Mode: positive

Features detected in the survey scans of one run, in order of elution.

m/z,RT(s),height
130.012,312,1.0e1
102.088,312,7.1e0
279.160,312,3.0e0
156.966,313,8.8e0
149.952,314,7.1e0
354.090,314,2.6e1
123.052,314,9.1e0
129.948,314,6.1e0
112.961,315,1.1e1
100.507,315,9.1e0
110.022,316,1.4e1
332.090,316,1.6e1
771.236,316,1.2e1
114.974,316,9.1e0
142.968,316,5.1e0
143.961,317,9.1e0
182.190,317,5.1e0
112.516,317,4.1e0
1070.147,317,4.1e0
1530.307,318,1.9e1
354.097,318,1.7e1
522.252,318,1.6e1
1041.205,318,1.5e1
111.985,318,1.9e1
546.054,318,1.7e1
158.007,318,1.4e1
159.963,318,9.6e0
541.102,318,6.7e0
110.017,319,1.4e1
169.977,319,1.3e1
139.986,319,1.1e1
214.188,319,3.0e1
771.210,319,8.1e0
165.990,319,4.1e0
112.016,320,2.2e1
125.983,320,3.0e0
112.516,320,4.1e0
131.976,321,6.5e0
201.021,321,6.1e0
144.980,321,4.1e0
155.980,322,4.1e0
142.972,322,1.0e1
102.011,322,8.7e0
236.946,322,4.1e0
110.021,323,1.5e1
815.173,323,9.1e0
223.137,323,5.6e0
130.007,323,9.1e0
208.949,324,5.2e0
199.995,324,3.0e0
111.517,325,8.1e0
747.361,325,2.0e0
241.880,325,9.1e0
140.998,325,6.1e0
124.970,325,3.0e0
100.511,326,1.2e1
169.979,326,1.7e1
158.005,326,1.7e1
145.944,327,1.3e1
199.980,327,8.1e0
160.968,327,3.0e0
112.958,327,1.3e1
720.235,327,1.0e1
559.010,327,2.0e0
747.361,327,2.0e0
126.956,328,7.1e0
100.011,329,5.2e0
145.934,329,1.4e1
100.509,330,1.2e1
102.098,330,5.1e0
331.082,330,2.0e1
130.008,330,1.1e1
143.043,330,5.2e0
774.210,330,3.0e0
112.016,331,2.4e1
111.984,331,2.4e1
115.968,331,1.4e1
691.225,331,2.4e1
671.192,331,1.2e1
145.927,331,1.1e1
165.989,331,5.1e0
101.508,332,2.0e0
515.154,332,1.8e1
102.506,332,3.0e0
653.263,332,3.0e0
562.057,333,2.0e0
802.228,333,2.3e1
715.190,333,1.8e1
114.011,333,3.0e0
836.276,334,7.1e0
109.027,334,2.0e0
158.006,335,1.9e1
666.224,335,1.1e1
595.292,335,9.1e0
511.195,335,3.0e0
100.507,335,1.1e1
156.970,335,9.1e0
111.523,336,1.0e1
169.974,336,9.5e0
187.974,336,2.0e0
127.968,336,4.1e0
202.957,336,3.0e0
493.134,337,1.4e1
114.972,337,1.1e1
142.961,338,7.1e0
109.019,338,3.0e0
100.510,339,1.4e1
111.989,339,1.9e1
112.020,339,1.9e1
803.214,340,1.4e1
110.967,340,3.0e0
156.965,340,8.1e0
102.094,340,7.9e0
567.161,341,2.1e1
169.978,341,1.8e1
145.932,341,1.4e1
513.095,341,2.0e0
117.961,341,1.6e1
241.889,341,9.1e0
429.020,341,2.0e0
741.182,342,1.9e1
111.516,342,6.5e0
187.961,342,4.1e0
177.059,342,4.1e0
138.975,342,4.1e0
160.956,342,3.0e0
442.159,342,2.0e0
111.981,343,1.8e1
172.001,343,1.4e1
102.504,343,4.1e0
112.017,343,3.0e1
114.966,343,8.1e0
126.961,343,6.1e0
242.924,344,2.0e0
143.960,345,1.3e1
111.519,345,7.1e0
236.948,345,7.1e0
680.166,345,4.1e0
158.000,345,1.3e1
110.020,346,2.5e1
151.956,346,5.1e0
331.210,347,1.0e1
413.057,347,9.1e0
430.018,347,7.1e0
579.144,348,2.5e1
138.976,348,4.1e0
132.964,348,2.0e0
451.263,349,5.1e0
166.002,349,5.1e0
160.956,349,4.1e0
115.967,349,1.6e1
951.286,349,2.0e0
111.983,350,2.0e1
177.049,350,3.0e0
557.172,350,3.2e1
100.975,350,2.0e0
114.976,351,1.1e1
165.019,351,5.1e0
171.159,351,4.1e0
187.966,352,5.1e0
101.012,352,5.1e0
158.008,352,1.1e1
102.096,352,9.8e0
179.996,352,2.0e0
121.031,353,1.7e1
236.169,353,7.1e0
112.515,353,5.0e0
208.947,354,5.2e0
139.989,354,1.0e1
102.014,354,7.1e0
355.109,354,4.1e0
139.038,355,2.1e1
358.135,355,2.1e1
110.521,356,4.1e0
171.990,357,1.3e1
687.198,358,5.1e0
139.984,358,9.3e0
102.089,358,8.1e0
171.157,358,4.1e0
114.974,359,1.1e1
156.967,360,1.0e1
169.975,361,1.5e1
100.013,361,5.9e0
112.017,362,2.5e1
130.008,362,1.0e1
140.994,362,8.1e0
1489.440,362,4.1e0
631.155,362,9.6e0
775.217,363,1.1e1
111.520,363,7.1e0
115.965,364,1.3e1
102.124,364,3.0e0
110.019,365,1.8e1
114.972,365,1.2e1
113.020,365,6.1e0
151.951,365,3.0e0
156.972,366,1.6e1
143.960,366,7.1e0
109.987,366,4.1e0
169.983,367,1.9e1
